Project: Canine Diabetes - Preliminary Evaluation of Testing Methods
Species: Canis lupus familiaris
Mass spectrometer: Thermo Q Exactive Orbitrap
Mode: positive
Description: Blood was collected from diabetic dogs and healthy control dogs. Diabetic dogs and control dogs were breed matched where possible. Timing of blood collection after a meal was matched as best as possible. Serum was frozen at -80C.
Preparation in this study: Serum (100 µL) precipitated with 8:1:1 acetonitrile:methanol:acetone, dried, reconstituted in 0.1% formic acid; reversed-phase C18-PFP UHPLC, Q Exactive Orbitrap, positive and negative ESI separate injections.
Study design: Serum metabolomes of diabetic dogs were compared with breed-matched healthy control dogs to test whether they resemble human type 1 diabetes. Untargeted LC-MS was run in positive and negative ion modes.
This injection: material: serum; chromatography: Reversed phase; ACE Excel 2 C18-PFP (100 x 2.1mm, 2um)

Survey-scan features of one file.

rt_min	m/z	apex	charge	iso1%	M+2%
12.83	140.0679	1.6e6	-	-	-
12.95	299.2572	1.7e6	1	19	2
12.97	520.3388	9.2e6	1	28	6
12.98	544.3386	5.3e6	1	32	6
13.00	568.3386	1.9e6	1	33	7
13.04	478.2919	3.2e6	1	25	4
13.04	502.2917	1.9e6	1	30	9
13.04	526.2918	1.6e6	1	31	6
13.06	110.0202	1.2e7	-	-	-
13.11	568.3384	7.2e6	1	34	7
13.11	291.6461	1.4e6	2	33	-
13.11	544.3385	1.8e7	1	32	6
13.11	300.6326	1.6e6	2	29	-
13.12	279.6463	3.5e6	2	32	-
13.12	287.6326	1.6e6	2	30	-
13.12	520.3388	4.4e7	1	29	6
13.12	288.6326	3.7e6	2	29	-
13.12	289.6303	1.5e6	2	33	-
13.13	542.3206	1.8e6	-	-	-
13.18	81.5204	2.3e6	-	-	-
13.19	183.0801	2.4e6	1	13	-
13.20	570.3543	1.8e6	-	-	-
13.25	81.5204	2.3e6	-	-	-
13.33	570.3541	6.3e6	1	33	7
13.37	496.3385	1.2e7	1	27	5
13.39	195.1011	1.5e7	1	12	1
13.44	454.2917	3.4e6	1	24	4
13.46	546.3543	2.0e6	-	-	-
13.47	81.5204	1.7e6	-	-	-
13.50	81.5204	1.7e6	-	-	-
13.54	288.1595	2.0e6	-	-	-
13.54	297.1460	2.3e6	2	28	-
13.54	497.3419	2.3e7	1	18	2
13.54	317.6592	2.4e6	-	-	-
13.54	296.1460	1.8e6	2	31	-
13.55	496.3389	8.5e7	-	-	-
13.55	991.6717	3.4e6	1	53	17
13.55	518.3206	3.1e6	1	27	-
13.58	522.3544	3.2e6	1	28	-
13.59	399.2496	6.7e6	1	20	3
13.59	421.2313	1.6e6	1	19	3
13.63	81.5204	1.3e6	-	-	-
13.65	81.5204	1.5e6	-	-	-
13.74	522.3542	2.6e7	1	29	6
13.74	289.6403	2.0e6	2	28	-
13.74	544.3361	1.6e6	1	28	-
13.84	111.5217	3.8e6	-	-	-
13.87	111.5217	4.0e6	-	-	-
13.92	303.2309	6.1e6	1	21	3
13.97	111.5217	4.2e6	-	-	-
13.98	111.5217	4.1e6	-	-	-
14.00	109.5218	5.1e6	-	-	-
14.00	111.5217	4.0e6	-	-	-
14.03	111.5217	4.2e6	-	-	-
14.08	510.3544	2.1e6	1	27	6
14.11	111.5217	3.9e6	-	-	-
14.14	111.5217	4.0e6	-	-	-
14.18	111.5217	4.2e6	-	-	-
14.18	294.2055	1.6e6	1	18	-
14.19	221.1166	2.5e6	1	15	-
14.20	235.1686	2.6e6	1	16	2
14.28	111.5217	4.5e6	-	-	-
14.31	111.5217	4.2e6	-	-	-
14.35	111.5217	4.2e6	-	-	-
14.37	111.5217	4.1e6	-	-	-
14.44	524.3699	1.1e7	1	28	6
14.46	111.5217	4.3e6	-	-	-
14.47	482.3231	4.0e6	1	27	5
14.63	524.3700	8.2e7	1	30	5
14.63	546.3516	3.1e6	1	29	7
14.63	311.1611	2.2e6	-	-	-
14.63	331.6745	2.6e6	2	36	-
14.64	320.1666	1.4e6	2	32	-
14.71	149.0230	1.6e6	1	9	-
14.72	279.1584	3.7e6	1	18	2
14.76	330.3356	2.7e6	1	21	3
14.86	111.5217	4.7e6	-	-	-
14.86	91.5044	1.7e6	-	-	-
14.94	91.5044	1.7e6	-	-	-
14.95	84.0637	1.4e6	-	-	-
14.96	242.2835	2.5e8	1	17	1
14.96	83.0603	2.6e7	-	-	-
14.96	277.1692	1.4e6	1	19	-
15.00	783.5712	3.4e6	-	-	-
15.02	782.5679	7.1e6	-	-	-
15.06	85.0759	1.3e6	-	-	-
15.54	111.5217	4.8e6	-	-	-
15.61	111.5217	5.1e6	-	-	-
15.73	808.5834	5.3e6	-	-	-
15.73	329.2465	1.4e6	1	24	4
15.77	809.5869	2.9e6	-	-	-
15.80	111.5217	5.2e6	-	-	-
15.81	99.5122	2.3e6	-	-	-
15.81	835.6023	1.5e6	-	-	-
15.81	369.3505	5.3e6	1	31	-
15.81	810.5942	1.4e6	-	-	-
15.85	111.5217	5.2e6	-	-	-
15.88	834.5989	2.8e6	-	-	-
15.89	111.5217	5.0e6	-	-	-
15.95	434.2286	3.9e6	1	31	-
15.97	305.2466	1.3e6	1	24	3
16.00	90.5066	5.4e6	-	-	-
16.03	85.0760	1.5e6	-	-	-
16.04	111.5217	5.1e6	-	-	-
16.05	111.0202	6.7e7	-	-	-
16.05	112.0176	2.6e7	-	-	-
16.05	113.0164	3.8e6	-	-	-
16.11	111.5217	5.2e6	-	-	-
16.12	91.5044	2.1e6	-	-	-
16.16	112.5192	2.3e6	-	-	-
16.17	111.5217	5.0e6	-	-	-
16.19	111.5217	4.9e6	-	-	-
16.20	111.5217	4.8e6	-	-	-
16.21	337.1660	2.2e6	1	20	38
16.27	85.0760	1.3e6	-	-	-
16.29	85.0760	1.4e6	-	-	-
16.33	111.5217	5.1e6	-	-	-
16.33	269.2256	3.2e6	1	22	2
16.34	85.0760	2.7e6	1	5	-
16.42	111.5217	4.8e6	-	-	-
16.43	111.5217	4.7e6	-	-	-
16.47	111.5217	4.8e6	-	-	-
16.47	85.0760	1.6e6	1	5	-
16.51	85.0760	1.4e6	-	-	-
16.52	111.5217	4.7e6	-	-	-
16.54	111.5217	4.8e6	-	-	-
16.57	111.5217	4.7e6	-	-	-
16.58	806.5670	1.4e6	1	53	-
16.60	111.5217	4.6e6	-	-	-
16.69	111.5217	4.9e6	-	-	-
16.71	111.5217	5.1e6	-	-	-
16.78	111.5217	4.9e6	-	-	-
16.80	784.5826	3.7e6	-	-	-
16.82	186.9805	2.2e6	1	7	1
16.83	184.9851	5.7e6	-	-	-
16.83	338.3406	2.5e6	1	25	4
16.83	785.5866	1.7e6	-	-	-
16.86	758.5677	1.1e7	1	46	14
16.89	132.0352	2.6e6	-	-	-
16.89	133.5296	1.4e6	-	-	-
16.90	226.0114	1.9e6	-	-	-
16.92	131.5333	2.4e7	-	-	-
16.92	132.5309	9.2e6	-	-	-
16.92	144.9818	4.9e6	-	-	-
16.93	105.0422	2.9e6	-	-	-
16.93	146.9800	2.3e6	-	-	-
16.94	247.1658	1.4e6	-	-	-
16.99	101.0709	7.9e6	-	-	-
17.01	113.0707	3.8e7	1	5	-
17.01	140.0815	1.2e7	-	-	-
17.03	124.0867	3.2e7	1	6	-
17.03	163.0974	2.6e6	1	7	-
17.03	95.0603	1.9e6	-	-	-
17.03	122.0711	1.9e6	-	-	-
17.03	96.0681	1.7e6	-	-	-
17.03	98.0712	1.6e6	-	-	-
17.03	109.0758	1.5e6	-	-	-
17.04	192.1000	1.6e6	1	8	-
17.04	99.0552	2.1e7	1	5	-
17.04	197.1027	2.1e6	1	9	-
17.04	138.0659	1.9e6	-	-	-
17.04	96.0555	1.4e6	-	-	-
17.04	125.0707	9.6e6	1	6	-
17.05	153.0893	7.3e6	1	6	-
17.05	126.0784	1.6e6	1	6	-
17.05	121.0633	2.1e6	1	6	-
17.06	96.0555	1.4e6	1	6	-
17.08	81.0447	2.4e7	1	5	-
17.08	84.0555	8.8e6	1	4	-
17.09	176.1052	2.4e7	1	10	-
17.09	179.0922	2.0e7	1	8	-
17.09	107.0603	1.8e7	-	-	-
17.09	174.0896	1.7e7	1	9	-
17.09	133.0632	9.3e6	1	7	-
17.09	112.0629	9.3e6	1	5	-
17.09	126.0659	8.7e6	1	6	-
17.09	108.0680	4.0e7	1	7	-
17.09	167.0923	1.1e7	1	7	-
17.09	202.1081	6.1e6	1	10	-
17.09	147.0788	2.3e6	1	6	-
17.09	92.0368	1.8e6	1	6	-
17.13	123.0789	3.3e7	1	6	-
17.13	98.0474	3.4e6	-	-	-
17.13	82.0524	3.3e6	-	-	-
17.15	135.0788	3.6e7	1	8	-
17.15	161.0818	2.8e7	1	8	-
17.15	149.0819	2.7e7	1	7	-
17.15	94.0524	1.1e7	1	5	-
17.15	120.0555	7.2e6	-	-	-
17.15	79.0290	1.5e6	1	6	4
